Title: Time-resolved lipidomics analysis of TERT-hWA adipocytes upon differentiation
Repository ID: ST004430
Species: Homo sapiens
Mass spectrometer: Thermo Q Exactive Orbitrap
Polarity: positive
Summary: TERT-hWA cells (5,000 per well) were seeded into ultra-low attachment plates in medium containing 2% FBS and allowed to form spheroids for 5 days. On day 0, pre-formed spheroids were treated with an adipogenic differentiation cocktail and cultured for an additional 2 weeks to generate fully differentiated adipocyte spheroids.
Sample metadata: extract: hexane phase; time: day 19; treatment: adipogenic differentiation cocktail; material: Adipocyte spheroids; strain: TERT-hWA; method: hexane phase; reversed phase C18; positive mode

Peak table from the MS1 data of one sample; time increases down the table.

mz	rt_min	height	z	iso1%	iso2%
339.1419	25.31	4.1e4	-	-	-
519.3607	25.31	4.0e4	-	-	-
338.3419	25.31	3.8e4	-	-	-
336.2021	25.31	3.8e4	-	-	-
377.2689	25.31	3.7e4	-	-	-
702.5367	25.40	4.6e4	-	-	-
368.2645	25.40	4.5e4	-	-	-
315.1500	25.40	4.4e4	-	-	-
409.9185	25.40	4.0e4	-	-	-
266.1965	25.40	3.8e4	-	-	-
277.9107	25.44	4.9e4	-	-	-
256.0796	25.44	4.5e4	-	-	-
341.9302	25.44	4.3e4	-	-	-
365.9194	25.49	5.3e4	-	-	-
476.4190	25.49	4.7e4	-	-	-
334.1864	25.49	4.7e4	-	-	-
936.8960	25.53	5.5e4	-	-	-
445.6366	25.62	5.7e4	-	-	-
274.1647	25.62	5.6e4	-	-	-
327.1785	25.67	5.0e4	-	-	-
297.2791	25.67	4.3e4	-	-	-
307.1893	25.67	4.2e4	-	-	-
310.2002	25.67	4.0e4	-	-	-
317.1361	25.67	3.7e4	-	-	-
308.2073	25.71	6.0e4	-	-	-
285.2061	25.71	4.3e4	-	-	-
278.2693	25.71	4.3e4	-	-	-
341.2670	25.71	4.0e4	-	-	-
497.8313	25.76	4.7e4	-	-	-
336.9025	25.76	4.1e4	-	-	-
332.3314	25.80	5.3e4	-	-	-
276.2175	25.80	5.1e4	-	-	-
355.2820	25.80	4.9e4	-	-	-
821.7445	25.80	4.0e4	-	-	-
385.1848	25.80	3.5e4	-	-	-
349.2369	25.84	5.0e4	-	-	-
304.1759	25.84	4.6e4	-	-	-
470.3333	25.84	4.3e4	-	-	-
538.1451	25.84	3.9e4	-	-	-
585.3763	25.89	4.4e4	-	-	-
